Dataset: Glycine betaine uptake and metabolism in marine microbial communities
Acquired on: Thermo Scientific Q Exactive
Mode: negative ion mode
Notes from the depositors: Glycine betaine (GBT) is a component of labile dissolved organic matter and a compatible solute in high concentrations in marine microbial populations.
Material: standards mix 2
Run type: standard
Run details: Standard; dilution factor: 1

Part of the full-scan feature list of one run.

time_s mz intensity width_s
1175 65.013 8.5e5 8
1181 60.983 1.4e6 7
1183 106.040 4.9e6 5
1183 60.983 1.3e6 16
1186 61.001 1.5e6 10
1193 61.001 1.5e6 40
1193 90.970 2.1e6 54
1195 60.983 1.4e6 10
1205 60.988 6.4e6 27
1205 61.001 1.3e6 6
1212 60.983 1.5e6 9
1215 60.996 7.0e6 71
1216 140.965 9.0e5 58
1220 60.983 1.4e6 9
1228 60.988 6.6e6 19
1233 60.983 1.5e6 10
1235 91.029 1.4e6 25
1237 61.000 1.5e6 26
1240 60.996 6.9e6 26
1240 65.013 9.0e5 8
1242 60.983 1.4e6 7
1248 156.012 4.2e6 711
1248 83.024 2.8e6 5
1248 122.035 1.3e6 5
1248 68.013 1.2e6 6
1248 92.024 1.2e6 5
1248 65.013 1.1e6 4
1248 82.029 1.0e6 6
1249 90.970 2.1e6 55
1249 60.983 1.6e6 25
1253 61.000 1.4e6 16
1257 74.993 4.1e6 39
1258 60.984 1.0e6 12
1266 60.996 6.3e6 9
1271 94.992 4.4e6 187
1273 60.988 6.9e6 24
1278 140.965 2.1e6 14
1281 180.957 2.9e6 14
1282 246.930 2.3e6 14
1282 60.983 1.6e6 19
1282 61.000 1.4e6 37
1284 96.987 3.1e6 6
1284 312.902 1.3e6 12
1285 352.895 1.2e6 11
1286 286.923 1.0e6 13
1287 61.115 1.0e6 10
1287 60.870 9.9e5 9
1288 272.922 4.5e6 10
1288 418.867 1.1e6 11
1288 283.906 1.1e6 10
1288 250.921 1.0e6 10
1289 80.011 8.2e6 12
1289 60.996 7.5e6 12
1289 202.952 3.7e6 9
1289 60.008 2.2e6 103
1289 60.983 1.9e6 4
1289 356.904 9.1e5 7
1290 228.932 1.0e8 8
1290 162.959 1.0e8 9
1290 400.868 6.5e7 7
1290 294.904 6.3e7 7
1290 334.897 6.0e7 7
1290 188.939 4.5e7 9
1290 122.967 3.5e7 11
1290 347.886 2.6e7 6
1290 268.925 2.5e7 8
1290 100.984 2.5e7 11
1290 367.882 2.3e7 6
1290 166.957 2.2e7 11
1290 440.861 2.0e7 7
1290 506.833 1.3e7 7
1290 612.797 1.1e7 6
1290 144.975 9.2e6 7
1290 184.967 6.9e6 10
1290 546.825 6.0e6 7
1290 96.987 4.4e6 5
1290 312.915 4.0e6 6
1290 140.977 3.5e6 11
1290 484.851 3.0e6 6
1290 559.815 2.6e6 5
1290 145.983 2.6e6 12
1290 718.762 2.5e6 5
1290 303.903 1.9e6 9
1290 665.780 1.8e6 4
1290 632.792 1.5e6 4
1290 409.867 1.3e6 7
1290 295.406 1.2e6 5
1290 402.872 1.0e6 6
1290 378.886 9.6e5 7
1291 106.040 8.1e7 4
1291 107.035 3.3e7 3
1291 109.040 2.2e7 5
1291 91.029 1.6e7 5
1291 145.051 1.5e7 4
1291 131.035 1.4e7 3
1291 134.035 1.4e7 4
1291 136.051 1.2e7 4
1291 148.051 1.1e7 4
1291 118.040 8.3e6 3
1291 132.056 7.9e6 4
1291 121.040 7.6e6 4
1291 163.062 7.6e6 3
1291 120.056 7.4e6 3
1291 130.040 7.3e6 4
1291 124.051 6.8e6 4
1291 105.045 6.8e6 3
1291 157.051 6.0e6 4
1291 175.062 5.5e6 3
1291 121.051 5.5e6 3
1291 146.035 5.4e6 4
1291 116.024 5.4e6 4
1291 133.051 5.3e6 3
1291 149.046 5.2e6 4
1291 123.055 4.8e6 4
1291 150.066 4.6e6 3
1291 133.040 4.5e6 4
1291 160.051 4.5e6 3
1291 161.046 4.4e6 4
1291 81.045 4.3e6 5
1291 162.067 4.2e6 3
1291 173.046 4.2e6 4
1291 187.062 4.0e6 3
1291 159.067 3.9e6 3
1291 82.040 3.3e6 5
1291 177.078 3.3e6 3
1291 147.067 3.3e6 3
1291 189.078 3.1e6 3
1291 111.055 2.9e6 4
1291 202.073 2.8e6 3
1291 171.067 2.8e6 4
1291 172.062 2.7e6 3
1291 158.047 2.6e6 3
1291 188.057 2.3e6 3
1291 138.066 2.2e6 4
1291 144.056 2.2e6 3
1291 201.078 2.1e6 3
1291 216.089 1.9e6 5
1291 174.067 1.8e6 3
1291 108.056 1.8e6 4
1291 154.061 1.7e6 4
1291 186.078 1.7e6 4
1291 190.073 1.7e6 3
1291 146.072 1.6e6 3
1291 184.062 1.5e6 3
1291 160.062 1.4e6 4
1291 198.078 1.3e6 3
1291 165.077 1.2e6 4
1291 173.083 1.2e6 5
1291 203.094 1.1e6 3
1291 161.083 1.1e6 3
1291 119.060 9.7e5 3
1292 110.035 5.1e6 5
1292 166.062 3.3e6 4
1292 84.019 1.4e6 5
1292 121.027 1.3e6 5
